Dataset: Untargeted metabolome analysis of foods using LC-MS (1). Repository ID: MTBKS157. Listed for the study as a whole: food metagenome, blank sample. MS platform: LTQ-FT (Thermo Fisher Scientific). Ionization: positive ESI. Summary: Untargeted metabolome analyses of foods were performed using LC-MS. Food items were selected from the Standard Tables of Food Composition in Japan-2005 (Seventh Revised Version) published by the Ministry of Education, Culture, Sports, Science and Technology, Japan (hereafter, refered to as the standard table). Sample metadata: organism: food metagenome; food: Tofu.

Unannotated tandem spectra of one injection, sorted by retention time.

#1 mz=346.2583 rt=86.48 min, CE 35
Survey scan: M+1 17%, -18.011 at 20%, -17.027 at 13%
peak_list = {
    329.2586: 43,
    328.2657: 100,
    311.1566: 19,
    297.0004: 49,
    293.1969: 44,
    279.2176: 55,
    275.2341: 25,
    253.2242: 24,
    237.2139: 22,
    155.1801: 17
}

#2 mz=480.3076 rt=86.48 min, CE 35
peak_list = {
    463.3762: 6,
    462.2623: 9,
    439.0332: 2,
    372.7389: 1,
    340.0121: 1,
    339.3020: 100
}

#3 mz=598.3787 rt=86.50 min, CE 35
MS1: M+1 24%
peak_list = {
    581.6656: 2,
    580.8119: 3,
    563.2056: 8,
    562.5518: 4,
    531.5741: 3,
    401.2266: 100,
    383.3934: 5,
    380.3715: 2,
    334.8344: 6,
    331.7908: 2
}

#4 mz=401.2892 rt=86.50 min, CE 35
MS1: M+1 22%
peak_list = {
    383.3457: 9,
    382.7090: 4,
    370.0757: 2,
    364.7645: 2,
    335.2550: 100,
    317.2476: 3,
    239.1027: 23,
    237.0870: 3,
    126.9559: 2
}

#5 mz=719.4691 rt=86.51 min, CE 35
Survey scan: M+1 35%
peak_list = {
    637.6030: 25,
    622.5714: 17,
    621.4436: 100,
    619.5747: 41,
    607.4984: 24,
    409.3282: 17,
    391.3047: 28,
    389.4236: 17,
    351.3259: 32,
    333.2315: 19
}

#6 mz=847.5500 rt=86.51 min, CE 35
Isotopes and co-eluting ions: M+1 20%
peak_list = {
    829.4607: 100,
    828.5323: 90,
    811.5814: 57,
    810.4968: 33,
    793.2082: 17,
    746.3909: 9,
    729.4567: 25,
    728.3784: 55,
    689.4273: 69,
    688.4453: 86
}

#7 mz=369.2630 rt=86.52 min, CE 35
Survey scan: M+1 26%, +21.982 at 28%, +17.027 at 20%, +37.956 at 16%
peak_list = {
    351.3225: 100,
    333.1862: 5,
    327.3076: 6,
    323.2736: 4,
    320.1405: 3,
    311.2154: 5,
    309.3009: 3,
    291.2685: 3,
    281.3006: 9,
    277.1353: 3
}

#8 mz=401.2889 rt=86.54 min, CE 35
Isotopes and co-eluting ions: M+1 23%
peak_list = {
    383.1325: 11,
    364.9805: 1,
    335.1234: 100,
    334.3287: 7,
    317.3225: 2,
    239.0772: 19,
    237.1397: 4,
    126.9865: 2
}

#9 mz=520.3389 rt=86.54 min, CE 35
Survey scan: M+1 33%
peak_list = {
    503.3167: 2,
    502.4058: 100,
    478.8224: 2,
    469.9113: 2,
    459.3858: 3,
    453.4845: 5,
    421.4803: 2,
    338.8691: 2,
    328.7772: 2,
    184.0778: 75
}

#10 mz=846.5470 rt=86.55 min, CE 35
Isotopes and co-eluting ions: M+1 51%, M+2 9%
peak_list = {
    829.5995: 67,
    828.4679: 100,
    811.5065: 50,
    810.7017: 60,
    793.6312: 11,
    787.4105: 10,
    729.4420: 32,
    728.3704: 44,
    689.4523: 34,
    688.3847: 82
}

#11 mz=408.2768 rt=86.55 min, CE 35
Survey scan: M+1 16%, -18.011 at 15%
peak_list = {
    391.0316: 100,
    390.0142: 58,
    373.0234: 39,
    359.3488: 48,
    355.3441: 17,
    341.2257: 18,
    337.3089: 17,
    323.3592: 39,
    265.1757: 16,
    215.0994: 16
}

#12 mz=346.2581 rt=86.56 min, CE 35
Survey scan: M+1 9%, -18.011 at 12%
peak_list = {
    329.1086: 46,
    328.2355: 100,
    315.1897: 14,
    310.3677: 43,
    279.1384: 37,
    275.1772: 26,
    261.2204: 13,
    251.0620: 34,
    193.1392: 15,
    175.1089: 23
}

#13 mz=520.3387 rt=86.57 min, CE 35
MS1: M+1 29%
peak_list = {
    503.1978: 2,
    502.4172: 100,
    499.0836: 1,
    479.0695: 2,
    470.9991: 3,
    461.5013: 2,
    422.2958: 2,
    420.7506: 2,
    333.3655: 1,
    184.0435: 72
}

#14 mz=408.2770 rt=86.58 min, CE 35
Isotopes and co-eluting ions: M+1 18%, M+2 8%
peak_list = {
    391.1415: 33,
    390.2736: 100,
    373.1367: 30,
    372.3633: 20,
    366.9737: 9,
    358.8744: 13,
    341.3657: 32,
    291.7319: 9,
    265.3272: 23,
    196.8796: 8
}

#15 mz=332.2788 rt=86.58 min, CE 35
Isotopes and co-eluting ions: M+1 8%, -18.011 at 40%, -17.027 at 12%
peak_list = {
    324.0372: 75,
    315.0933: 88,
    314.1667: 68,
    311.2863: 29,
    279.3402: 100,
    261.1987: 41,
    254.0258: 34,
    221.1962: 32,
    216.8733: 31,
    183.1001: 33
}

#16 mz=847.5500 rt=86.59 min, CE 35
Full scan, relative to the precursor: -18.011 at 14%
peak_list = {
    829.5703: 100,
    828.4330: 69,
    811.4606: 57,
    810.5656: 66,
    792.5286: 15,
    747.4945: 10,
    729.5527: 18,
    728.4827: 24,
    689.4539: 60,
    688.3736: 73
}

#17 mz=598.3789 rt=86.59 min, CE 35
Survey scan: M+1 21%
peak_list = {
    581.4128: 9,
    580.4057: 5,
    563.8126: 7,
    537.3096: 2,
    484.1310: 2,
    418.0784: 2,
    402.2673: 100,
    401.1313: 52,
    335.3036: 3,
    240.1608: 3
}

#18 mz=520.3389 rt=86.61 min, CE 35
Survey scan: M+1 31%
peak_list = {
    503.4028: 3,
    502.4014: 100,
    500.3407: 2,
    490.4916: 2,
    485.2805: 3,
    471.4236: 2,
    453.1257: 2,
    433.4583: 2,
    379.3438: 2,
    183.9536: 64
}

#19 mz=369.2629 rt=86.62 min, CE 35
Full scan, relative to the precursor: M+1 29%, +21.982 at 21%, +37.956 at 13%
peak_list = {
    351.3144: 100,
    333.3578: 3,
    327.3824: 3,
    304.2197: 3,
    269.1737: 3,
    265.9904: 2,
    263.2253: 2,
    255.1651: 3,
    253.1665: 4,
    209.1485: 2
}

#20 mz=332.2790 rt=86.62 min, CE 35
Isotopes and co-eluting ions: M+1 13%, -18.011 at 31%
peak_list = {
    315.1563: 93,
    314.2085: 100,
    301.0589: 17,
    282.9884: 21,
    253.9761: 14,
    253.2315: 14,
    246.9939: 19,
    237.1139: 15,
    195.1773: 14,
    114.8690: 10
}

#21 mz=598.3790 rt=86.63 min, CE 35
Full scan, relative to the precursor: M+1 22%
peak_list = {
    586.7806: 2,
    581.2477: 3,
    546.1354: 3,
    523.2038: 3,
    419.1238: 3,
    402.2156: 100,
    401.1598: 58,
    366.4315: 2,
    337.3555: 3,
    239.2578: 5
}

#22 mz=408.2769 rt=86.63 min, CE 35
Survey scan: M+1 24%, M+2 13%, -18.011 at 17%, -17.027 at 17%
peak_list = {
    390.7715: 86,
    390.0154: 100,
    377.3999: 22,
    373.1595: 37,
    349.2049: 24,
    341.3094: 20,
    287.1837: 25,
    273.2056: 19,
    265.2012: 18,
    171.0190: 24
}

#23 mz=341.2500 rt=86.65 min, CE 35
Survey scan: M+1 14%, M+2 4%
peak_list = {
    323.2782: 100,
    305.2756: 3,
    299.2772: 2,
    258.9854: 1,
    247.2549: 5,
    187.1222: 2,
    172.9616: 2,
    157.0370: 1,
    148.9885: 2,
    143.1155: 2
}

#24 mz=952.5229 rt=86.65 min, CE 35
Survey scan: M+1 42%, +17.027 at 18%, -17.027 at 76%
peak_list = {
    942.2259: 36,
    936.0159: 40,
    935.3033: 100,
    934.2724: 74,
    863.9329: 41,
    780.9980: 46,
    715.6345: 42,
    710.2552: 41,
    677.9644: 30,
    311.1779: 39
}

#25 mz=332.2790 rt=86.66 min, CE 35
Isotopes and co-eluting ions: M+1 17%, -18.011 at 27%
peak_list = {
    314.7952: 48,
    314.0518: 100,
    304.2078: 25,
    300.2141: 36,
    297.0443: 24,
    296.0769: 26,
    252.7693: 35,
    242.2316: 23,
    127.1007: 25,
    98.9638: 23
}

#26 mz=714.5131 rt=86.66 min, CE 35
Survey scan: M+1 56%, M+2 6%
peak_list = {
    698.7646: 39,
    696.7014: 66,
    679.6172: 33,
    665.6437: 100,
    641.5063: 31,
    618.4308: 31,
    562.2670: 66,
    561.4774: 65,
    419.3727: 74,
    327.3824: 37
}

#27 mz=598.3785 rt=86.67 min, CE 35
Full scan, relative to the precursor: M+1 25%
peak_list = {
    581.2419: 23,
    563.7671: 14,
    549.4619: 6,
    538.7648: 4,
    522.1606: 4,
    419.1842: 6,
    402.2553: 100,
    401.4039: 65,
    335.0882: 5,
    259.1519: 5
}

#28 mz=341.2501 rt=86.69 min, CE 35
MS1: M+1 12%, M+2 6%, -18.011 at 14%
peak_list = {
    323.1946: 100,
    313.0757: 2,
    305.2479: 8,
    299.1841: 3,
    247.2534: 6,
    173.1590: 1,
    157.0395: 2,
    135.0921: 3,
    121.0622: 2,
    109.0003: 1
}

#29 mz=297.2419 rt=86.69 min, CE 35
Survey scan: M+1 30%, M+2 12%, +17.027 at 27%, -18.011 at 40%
peak_list = {
    279.1222: 100,
    261.2388: 5,
    255.3178: 3,
    251.2390: 3,
    239.1493: 13,
    237.2449: 6,
    225.1179: 3,
    210.9796: 3,
    197.0655: 5,
    183.0266: 3
}

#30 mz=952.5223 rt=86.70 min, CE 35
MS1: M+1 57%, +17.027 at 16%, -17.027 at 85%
peak_list = {
    935.3962: 59,
    934.7754: 43,
    930.4916: 42,
    922.3284: 52,
    894.8082: 34,
    892.3945: 69,
    788.0490: 46,
    551.3688: 100,
    499.0422: 32,
    477.1087: 38
}

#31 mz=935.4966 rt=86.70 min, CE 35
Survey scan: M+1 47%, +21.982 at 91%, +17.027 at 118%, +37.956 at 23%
peak_list = {
    917.8004: 62,
    899.3150: 57,
    860.6442: 36,
    817.3156: 49,
    805.4155: 35,
    777.2966: 100,
    710.3599: 44,
    519.6064: 38,
    505.4061: 49,
    326.9879: 26
}

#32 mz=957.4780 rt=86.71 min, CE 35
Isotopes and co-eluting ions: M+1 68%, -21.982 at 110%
peak_list = {
    928.2870: 1,
    927.5328: 100,
    897.6396: 1,
    867.6577: 2,
    823.5754: 1
}

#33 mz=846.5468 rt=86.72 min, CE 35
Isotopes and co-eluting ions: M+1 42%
peak_list = {
    828.5814: 100,
    810.5193: 57,
    792.3196: 6,
    747.5535: 6,
    728.4901: 56,
    727.6960: 4,
    688.4980: 58,
    663.7125: 4,
    525.3776: 7,
    265.2448: 5
}

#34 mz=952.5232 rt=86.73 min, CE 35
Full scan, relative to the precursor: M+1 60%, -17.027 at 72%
peak_list = {
    935.7363: 52,
    934.1995: 100,
    877.6436: 13,
    831.4365: 23,
    795.6709: 38,
    753.7675: 52,
    669.6712: 19,
    561.3441: 12,
    523.3819: 10,
    329.0585: 20
}

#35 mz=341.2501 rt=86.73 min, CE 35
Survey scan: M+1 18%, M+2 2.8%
peak_list = {
    323.2396: 100,
    313.1335: 2,
    305.2907: 4,
    299.2228: 2,
    295.2435: 2,
    247.2358: 7,
    231.2260: 1,
    162.9817: 1,
    135.0769: 2,
    121.0253: 2
}

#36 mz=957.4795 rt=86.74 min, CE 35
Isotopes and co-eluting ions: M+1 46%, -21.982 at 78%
peak_list = {
    928.5142: 2,
    927.5135: 100,
    897.5572: 4,
    867.6210: 1
}

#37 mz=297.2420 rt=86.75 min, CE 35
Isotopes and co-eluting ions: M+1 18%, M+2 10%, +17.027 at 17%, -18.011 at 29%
peak_list = {
    279.1946: 100,
    261.1593: 3,
    251.2683: 2,
    243.2625: 2,
    239.1871: 11,
    237.1693: 3,
    221.0820: 3,
    211.1459: 3,
    203.0758: 2,
    196.9485: 6
}

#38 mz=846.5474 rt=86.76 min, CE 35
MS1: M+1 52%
peak_list = {
    828.7200: 100,
    828.0982: 44,
    810.4899: 49,
    809.8885: 13,
    800.3430: 4,
    792.5662: 17,
    745.4525: 5,
    730.8358: 4,
    728.4249: 76,
    688.4432: 71
}

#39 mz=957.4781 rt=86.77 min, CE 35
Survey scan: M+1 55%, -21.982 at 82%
peak_list = {
    927.5672: 100,
    897.5406: 3,
    867.6710: 2
}

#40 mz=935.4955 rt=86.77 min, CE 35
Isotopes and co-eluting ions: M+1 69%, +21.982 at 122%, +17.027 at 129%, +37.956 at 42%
peak_list = {
    932.1445: 22,
    917.2155: 21,
    899.4767: 100,
    873.4846: 30,
    778.3797: 76,
    772.6319: 15,
    704.8215: 18,
    693.2370: 24,
    459.2151: 34,
    338.8163: 18
}

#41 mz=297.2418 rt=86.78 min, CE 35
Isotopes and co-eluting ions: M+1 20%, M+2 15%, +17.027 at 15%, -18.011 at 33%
peak_list = {
    279.1763: 100,
    261.1781: 5,
    251.2174: 4,
    243.1938: 2,
    239.2131: 11,
    237.2704: 4,
    225.1664: 3,
    196.9519: 5,
    183.1043: 7,
    168.9730: 3
}

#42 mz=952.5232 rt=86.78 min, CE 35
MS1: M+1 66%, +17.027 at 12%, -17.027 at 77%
peak_list = {
    935.3362: 36,
    917.2750: 42,
    832.8458: 42,
    831.5318: 47,
    790.2258: 15,
    751.8376: 28,
    622.3786: 100,
    545.0496: 29,
    281.3510: 14
}

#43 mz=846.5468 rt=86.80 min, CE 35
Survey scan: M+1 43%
peak_list = {
    828.4913: 100,
    810.5460: 58,
    792.5653: 17,
    746.5318: 9,
    730.5842: 3,
    729.6952: 3,
    728.4256: 44,
    706.5236: 2,
    688.5402: 51,
    686.4235: 2
}

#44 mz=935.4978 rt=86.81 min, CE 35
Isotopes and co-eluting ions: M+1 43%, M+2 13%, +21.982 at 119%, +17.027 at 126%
peak_list = {
    926.4641: 25,
    899.7621: 40,
    869.0429: 30,
    859.4265: 36,
    759.5190: 100,
    689.3367: 58,
    477.4365: 82
}

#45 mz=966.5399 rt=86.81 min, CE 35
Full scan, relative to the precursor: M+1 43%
peak_list = {
    898.7739: 100,
    868.8371: 26,
    763.3344: 36,
    737.0283: 23,
    732.9832: 25,
    716.4531: 31,
    700.2897: 29,
    473.4077: 43,
    462.4464: 57,
    330.9276: 44
}

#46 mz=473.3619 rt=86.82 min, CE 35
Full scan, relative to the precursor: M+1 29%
peak_list = {
    456.5129: 8,
    455.3805: 72,
    437.3510: 100,
    419.4698: 61,
    401.2678: 7,
    313.2853: 9,
    233.1936: 8,
    219.2069: 9,
    201.1467: 9,
    193.1282: 7
}

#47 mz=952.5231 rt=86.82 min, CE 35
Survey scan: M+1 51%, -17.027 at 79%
peak_list = {
    936.5234: 70,
    935.1995: 100,
    911.5743: 15,
    899.5201: 45,
    882.4744: 21,
    876.5858: 45,
    801.5358: 14,
    641.6575: 47,
    311.3139: 21
}

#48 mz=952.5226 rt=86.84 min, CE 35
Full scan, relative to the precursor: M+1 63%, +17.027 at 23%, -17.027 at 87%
peak_list = {
    936.1179: 82,
    935.3594: 55,
    917.5836: 100,
    832.2936: 27,
    805.3370: 50,
    744.3865: 51,
    623.3649: 33,
    605.2756: 23,
    578.0292: 24,
    548.5543: 40
}

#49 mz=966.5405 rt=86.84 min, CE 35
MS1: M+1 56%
peak_list = {
    935.4536: 17,
    756.3850: 22,
    698.7872: 16,
    569.4844: 10,
    518.1626: 8,
    473.4057: 100,
    419.3537: 10,
    402.7042: 9
}

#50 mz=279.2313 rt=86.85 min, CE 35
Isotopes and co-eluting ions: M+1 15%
peak_list = {
    261.2371: 100,
    243.1809: 58,
    235.0797: 15,
    223.1333: 16,
    209.0429: 22,
    204.8195: 21,
    166.9979: 17,
    165.1089: 15,
    151.0658: 19,
    137.0642: 21
}

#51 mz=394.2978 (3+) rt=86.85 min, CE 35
peak_list = {
    698.6736: 15,
    604.2224: 20,
    377.3264: 62,
    376.2636: 100,
    358.2979: 10,
    353.5203: 27,
    350.1252: 25,
    341.3925: 41,
    287.1698: 14,
    282.2577: 35
}

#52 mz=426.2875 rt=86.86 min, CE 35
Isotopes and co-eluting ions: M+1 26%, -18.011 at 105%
peak_list = {
    409.2112: 21,
    408.2724: 100,
    407.2197: 13,
    374.8896: 11,
    366.2821: 12,
    362.2611: 10,
    321.8934: 8,
    281.0871: 22,
    241.9255: 8,
    215.2228: 9
}

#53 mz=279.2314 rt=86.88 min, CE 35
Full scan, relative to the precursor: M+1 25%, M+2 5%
peak_list = {
    261.1744: 100,
    243.2213: 67,
    223.1614: 28,
    209.1111: 25,
    195.0582: 25,
    187.1627: 21,
    167.0262: 19,
    150.9426: 17,
    137.0262: 18,
    123.0034: 13
}

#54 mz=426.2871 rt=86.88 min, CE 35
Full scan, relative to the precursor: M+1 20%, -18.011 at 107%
peak_list = {
    416.7724: 11,
    411.3163: 7,
    409.4764: 15,
    408.7922: 11,
    408.0652: 100,
    405.9626: 11,
    391.2674: 11,
    390.0976: 12,
    339.3727: 9,
    332.1671: 12
}

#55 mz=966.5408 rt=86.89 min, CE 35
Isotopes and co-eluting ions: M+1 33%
peak_list = {
    954.5618: 19,
    947.7444: 87,
    928.3489: 30,
    820.5726: 30,
    569.2426: 29,
    559.9922: 44,
    508.1528: 32,
    473.2170: 100,
    407.4001: 57,
    360.9736: 21
}

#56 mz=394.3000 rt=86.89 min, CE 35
peak_list = {
    382.0444: 10,
    376.1351: 36,
    359.3759: 28,
    353.0018: 27,
    350.1618: 18,
    344.9725: 22,
    341.4117: 100,
    323.1931: 17,
    285.3072: 17,
    271.0002: 13
}

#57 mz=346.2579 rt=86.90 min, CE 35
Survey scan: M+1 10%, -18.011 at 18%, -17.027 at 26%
peak_list = {
    329.0590: 78,
    328.1739: 100,
    311.0275: 20,
    310.2140: 54,
    293.3303: 34,
    279.2426: 45,
    275.1946: 27,
    252.8473: 20,
    227.1611: 21,
    167.0641: 22
}

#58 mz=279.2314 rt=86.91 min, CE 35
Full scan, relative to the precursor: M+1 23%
peak_list = {
    261.2577: 100,
    243.2593: 68,
    223.0866: 24,
    209.1294: 21,
    204.9885: 18,
    194.9922: 22,
    177.0870: 15,
    150.9363: 20,
    136.9648: 16,
    123.0111: 15
}

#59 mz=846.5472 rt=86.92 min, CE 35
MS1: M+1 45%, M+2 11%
peak_list = {
    829.5626: 100,
    828.4635: 80,
    811.5773: 44,
    810.5949: 49,
    793.3914: 9,
    792.4869: 14,
    729.4429: 30,
    728.3663: 42,
    689.4914: 26,
    688.4512: 28
}

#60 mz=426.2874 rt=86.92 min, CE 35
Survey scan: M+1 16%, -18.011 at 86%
peak_list = {
    408.6811: 26,
    407.9648: 100,
    395.0960: 36,
    390.4811: 13,
    380.4119: 13,
    357.3643: 13,
    351.7599: 23,
    339.3039: 27,
    281.2069: 9,
    259.0258: 11
}

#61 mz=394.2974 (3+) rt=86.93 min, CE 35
peak_list = {
    743.5733: 19,
    377.2522: 39,
    376.1972: 100,
    358.8473: 10,
    352.3106: 17,
    348.3410: 19,
    341.4484: 30,
    322.9802: 14,
    255.6638: 13,
    225.9608: 14
}

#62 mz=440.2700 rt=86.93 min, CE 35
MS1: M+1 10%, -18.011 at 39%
peak_list = {
    422.2160: 100,
    421.2270: 12,
    404.7546: 53,
    392.8941: 18,
    391.2696: 12,
    353.2035: 18,
    286.3386: 13,
    283.0714: 16,
    208.9373: 22,
    190.8174: 21
}

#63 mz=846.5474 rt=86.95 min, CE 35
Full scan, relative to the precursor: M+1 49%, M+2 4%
peak_list = {
    829.5478: 61,
    828.4826: 100,
    811.4650: 37,
    810.4296: 38,
    793.5777: 7,
    729.4008: 22,
    728.4969: 50,
    727.8830: 9,
    689.3900: 17,
    688.2576: 30
}

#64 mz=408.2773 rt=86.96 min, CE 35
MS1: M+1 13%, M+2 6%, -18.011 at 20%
peak_list = {
    391.0129: 87,
    390.2488: 100,
    376.2774: 19,
    372.9505: 29,
    372.1014: 18,
    367.1706: 18,
    359.2328: 24,
    356.8691: 33,
    313.1786: 18,
    135.1527: 14
}

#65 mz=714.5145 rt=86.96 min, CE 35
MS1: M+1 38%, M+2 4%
peak_list = {
    697.9191: 87,
    696.1876: 100,
    695.5468: 56,
    664.7158: 56,
    655.1822: 96,
    650.2498: 70,
    616.6248: 65,
    613.6998: 49,
    595.1201: 49,
    481.5610: 45
}

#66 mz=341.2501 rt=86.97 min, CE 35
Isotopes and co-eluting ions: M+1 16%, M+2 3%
peak_list = {
    327.1731: 1,
    325.2958: 100,
    307.2494: 4,
    299.9875: 1,
    294.1025: 2,
    261.1944: 1,
    247.2269: 3
}

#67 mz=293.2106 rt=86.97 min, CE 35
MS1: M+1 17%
peak_list = {
    275.2611: 100,
    235.0444: 1,
    233.2012: 1,
    209.1352: 1,
    170.9782: 1
}

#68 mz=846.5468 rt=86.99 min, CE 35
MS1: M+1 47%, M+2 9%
peak_list = {
    829.5646: 100,
    828.5627: 76,
    811.5281: 72,
    810.4711: 54,
    792.4968: 20,
    747.7054: 10,
    729.4928: 45,
    728.5396: 43,
    689.4869: 34,
    688.2536: 38
}

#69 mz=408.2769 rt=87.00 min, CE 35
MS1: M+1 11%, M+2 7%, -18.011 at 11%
peak_list = {
    390.1888: 100,
    373.2034: 17,
    372.1645: 11,
    362.2826: 11,
    359.0209: 15,
    341.1571: 30,
    265.2549: 15,
    257.1874: 8,
    202.9588: 12,
    183.0528: 9
}

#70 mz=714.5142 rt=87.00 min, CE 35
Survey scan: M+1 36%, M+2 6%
peak_list = {
    696.6001: 64,
    695.6304: 100,
    668.1929: 26,
    661.5290: 18,
    645.8601: 43,
    610.6480: 22,
    508.9756: 21,
    468.2718: 25,
    452.1545: 18,
    317.0587: 22
}

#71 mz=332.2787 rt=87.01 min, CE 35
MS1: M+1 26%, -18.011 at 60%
peak_list = {
    315.1927: 27,
    314.3133: 100,
    301.0775: 24,
    291.1409: 16,
    283.1722: 16,
    279.2908: 29,
    278.1434: 34,
    265.1379: 18,
    214.0261: 20,
    167.0200: 13
}

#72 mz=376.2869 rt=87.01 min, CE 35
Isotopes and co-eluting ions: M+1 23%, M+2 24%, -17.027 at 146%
peak_list = {
    367.0989: 12,
    359.2349: 50,
    358.2295: 21,
    341.2377: 100,
    335.1151: 24,
    326.9291: 16,
    309.1948: 10,
    235.2964: 14,
    209.2344: 8,
    187.0533: 8
}

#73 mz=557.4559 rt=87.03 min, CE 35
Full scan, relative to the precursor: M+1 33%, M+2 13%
peak_list = {
    539.6244: 100,
    538.9218: 19,
    521.5208: 70,
    503.5886: 9,
    423.4230: 9,
    415.4218: 14,
    381.4720: 6,
    375.2324: 6,
    305.2426: 6,
    295.2863: 7
}

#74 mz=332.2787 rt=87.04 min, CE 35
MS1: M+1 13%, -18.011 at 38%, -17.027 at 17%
peak_list = {
    314.9958: 100,
    313.9364: 92,
    301.3232: 23,
    297.1728: 24,
    284.0836: 27,
    283.1006: 52,
    279.2782: 94,
    255.0497: 22,
    225.1479: 32,
    217.0909: 28
}

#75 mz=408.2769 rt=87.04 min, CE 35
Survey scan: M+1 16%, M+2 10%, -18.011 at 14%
peak_list = {
    391.2973: 48,
    390.3417: 100,
    359.2350: 12,
    355.1877: 16,
    341.3531: 18,
    247.2211: 10,
    199.1501: 9,
    182.9757: 9,
    155.0401: 10,
    132.9033: 15
}

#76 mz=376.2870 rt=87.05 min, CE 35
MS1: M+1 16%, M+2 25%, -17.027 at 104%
peak_list = {
    359.2279: 39,
    358.1779: 34,
    355.9336: 20,
    341.2621: 100,
    335.2216: 22,
    333.1196: 14,
    330.1351: 9,
    327.1093: 23,
    304.2499: 9,
    139.1585: 8
}

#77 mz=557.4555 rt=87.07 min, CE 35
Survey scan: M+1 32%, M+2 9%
peak_list = {
    540.6754: 5,
    539.5862: 100,
    538.9196: 14,
    521.5302: 81,
    503.5554: 9,
    501.3709: 5,
    423.4337: 8,
    405.3118: 4,
    385.3698: 4,
    279.3293: 6
}

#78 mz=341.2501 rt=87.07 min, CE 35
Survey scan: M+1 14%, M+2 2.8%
peak_list = {
    323.2064: 100,
    305.3006: 3,
    299.2213: 2,
    259.1458: 3,
    247.2751: 7,
    245.1448: 3,
    223.2748: 2,
    187.0722: 2,
    149.1453: 2,
    143.0341: 2
}

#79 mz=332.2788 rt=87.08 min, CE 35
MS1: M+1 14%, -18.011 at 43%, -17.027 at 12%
peak_list = {
    330.2002: 32,
    317.2083: 28,
    315.1793: 84,
    314.3192: 100,
    297.0765: 49,
    284.8919: 25,
    283.2194: 40,
    268.8844: 26,
    225.0389: 23,
    197.1898: 21
}

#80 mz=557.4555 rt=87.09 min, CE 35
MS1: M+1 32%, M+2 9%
peak_list = {
    540.5618: 87,
    539.4890: 100,
    523.4246: 20,
    522.4996: 77,
    521.5042: 91,
    505.4283: 11,
    504.4131: 18,
    451.4870: 17,
    423.4739: 12,
    409.4230: 12
}

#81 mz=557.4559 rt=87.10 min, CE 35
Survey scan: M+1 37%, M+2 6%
peak_list = {
    539.4740: 100,
    521.4777: 83,
    503.4322: 14,
    487.5786: 9,
    451.3701: 5,
    447.4005: 4,
    437.3507: 5,
    387.4046: 11,
    349.2557: 5,
    279.1638: 4
}

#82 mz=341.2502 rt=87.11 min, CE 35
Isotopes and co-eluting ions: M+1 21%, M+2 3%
peak_list = {
    323.2595: 100,
    305.2085: 3,
    299.3463: 3,
    247.1564: 10,
    211.1579: 1,
    204.9933: 3,
    187.1697: 2,
    156.9835: 2,
    134.9979: 3,
    121.0320: 2
}

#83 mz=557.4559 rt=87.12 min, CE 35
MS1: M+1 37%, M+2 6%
peak_list = {
    540.5199: 66,
    539.5150: 100,
    523.5168: 10,
    522.4698: 46,
    521.4415: 79,
    504.6152: 14,
    503.5475: 11,
    487.5260: 15,
    415.3929: 10,
    409.4065: 9
}

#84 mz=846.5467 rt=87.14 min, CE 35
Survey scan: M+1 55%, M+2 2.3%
peak_list = {
    830.2827: 3,
    828.5326: 100,
    810.6660: 59,
    810.0335: 9,
    792.2708: 6,
    730.6854: 3,
    728.5439: 60,
    710.3063: 3,
    688.3346: 51,
    550.1739: 4
}

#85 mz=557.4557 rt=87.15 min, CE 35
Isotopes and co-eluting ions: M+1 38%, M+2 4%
peak_list = {
    540.5462: 94,
    539.4895: 100,
    523.4161: 8,
    522.4806: 61,
    521.4714: 75,
    504.6533: 18,
    503.5662: 12,
    487.4488: 10,
    423.3971: 9,
    415.3754: 16
}

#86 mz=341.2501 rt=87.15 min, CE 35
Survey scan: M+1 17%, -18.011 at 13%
peak_list = {
    323.9121: 2,
    323.2424: 100,
    305.2135: 5,
    299.3200: 3,
    295.2463: 1,
    277.2840: 2,
    247.2119: 7,
    157.0154: 2,
    135.0305: 2,
    120.9745: 2
}

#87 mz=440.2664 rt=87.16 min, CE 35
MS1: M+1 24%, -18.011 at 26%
peak_list = {
    423.3065: 48,
    422.2847: 100,
    409.3940: 23,
    405.1804: 18,
    393.7795: 29,
    391.1596: 22,
    380.0692: 18,
    340.2779: 21,
    331.2099: 14,
    249.3082: 22
}

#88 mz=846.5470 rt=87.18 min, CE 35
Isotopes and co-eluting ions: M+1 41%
peak_list = {
    828.6570: 100,
    828.0175: 27,
    810.5232: 66,
    809.7759: 5,
    792.3315: 12,
    746.5954: 6,
    728.5970: 58,
    727.9178: 10,
    688.4127: 58,
    488.3933: 2
}

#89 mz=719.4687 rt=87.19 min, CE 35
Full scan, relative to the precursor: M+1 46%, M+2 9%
peak_list = {
    701.4230: 48,
    700.4418: 29,
    621.4827: 45,
    620.7869: 23,
    619.5832: 100,
    607.5068: 21,
    605.4745: 50,
    563.6791: 27,
    407.4503: 40,
    351.1590: 27
}

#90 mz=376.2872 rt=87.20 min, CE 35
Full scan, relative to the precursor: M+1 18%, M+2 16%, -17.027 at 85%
peak_list = {
    359.0846: 58,
    358.1084: 18,
    345.0128: 18,
    341.1696: 100,
    335.1110: 17,
    330.2606: 13,
    326.9206: 9,
    309.0101: 9,
    295.0086: 10,
    156.8195: 6
}

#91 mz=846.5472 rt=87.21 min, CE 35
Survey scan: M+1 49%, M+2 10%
peak_list = {
    828.4427: 100,
    810.4634: 54,
    809.8411: 5,
    792.5065: 4,
    791.5195: 3,
    746.3571: 4,
    742.4435: 3,
    728.4111: 37,
    688.3682: 47,
    663.3630: 3
}

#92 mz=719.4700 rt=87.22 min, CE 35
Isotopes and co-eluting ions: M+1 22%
peak_list = {
    701.0634: 21,
    649.6122: 34,
    621.4858: 64,
    619.5307: 100,
    605.6098: 53,
    574.1010: 13,
    563.5430: 24,
    562.8619: 23,
    407.2851: 28,
    351.2587: 23
}

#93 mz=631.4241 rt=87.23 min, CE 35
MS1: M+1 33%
peak_list = {
    613.3265: 100,
    595.2975: 60,
    582.5544: 2,
    515.5292: 2,
    317.3358: 3
}

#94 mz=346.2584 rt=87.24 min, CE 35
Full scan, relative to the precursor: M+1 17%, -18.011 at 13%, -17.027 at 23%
peak_list = {
    329.1081: 43,
    328.0253: 100,
    310.7701: 35,
    310.0897: 20,
    293.0621: 11,
    251.2711: 14,
    208.9295: 14,
    193.1434: 10,
    138.9899: 10,
    126.9581: 14
}

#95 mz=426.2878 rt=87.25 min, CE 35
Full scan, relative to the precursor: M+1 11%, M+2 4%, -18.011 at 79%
peak_list = {
    409.2449: 46,
    408.1322: 100,
    390.9919: 16,
    383.3112: 14,
    377.4477: 10,
    364.8983: 17,
    340.3369: 10,
    281.3007: 11,
    210.7927: 12,
    159.8206: 13
}

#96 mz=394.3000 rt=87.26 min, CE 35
peak_list = {
    377.3187: 21,
    376.1689: 100,
    359.0000: 8,
    353.1011: 13,
    351.2747: 11,
    341.3554: 62,
    319.3479: 10,
    295.1258: 15,
    241.2920: 9,
    185.0664: 11
}

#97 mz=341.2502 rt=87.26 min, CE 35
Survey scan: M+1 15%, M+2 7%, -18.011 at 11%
peak_list = {
    325.2297: 100,
    321.9147: 2,
    307.2680: 7,
    301.2416: 3,
    297.2589: 2,
    294.1575: 2,
    247.2102: 3,
    143.1427: 1,
    123.1004: 1,
    120.9659: 2
}

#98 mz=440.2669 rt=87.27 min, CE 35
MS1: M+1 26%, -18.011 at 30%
peak_list = {
    423.1123: 14,
    422.1501: 100,
    405.0073: 8,
    404.1951: 12,
    386.7675: 13,
    379.1058: 11,
    331.3524: 11,
    299.2838: 10,
    281.3090: 11,
    175.1797: 9
}

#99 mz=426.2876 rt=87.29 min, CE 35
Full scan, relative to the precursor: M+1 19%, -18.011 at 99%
peak_list = {
    419.2824: 5,
    417.4127: 7,
    411.3036: 6,
    408.2893: 100,
    390.1634: 7,
    385.1376: 9,
    339.2911: 15,
    324.1804: 16,
    154.8660: 5,
    142.0566: 5
}

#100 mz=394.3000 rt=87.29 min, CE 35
peak_list = {
    376.3030: 100,
    359.1154: 15,
    358.2067: 30,
    344.3967: 13,
    341.3996: 21,
    330.3735: 14,
    307.9574: 9,
    285.1498: 18,
    197.1748: 11,
    145.1540: 15
}
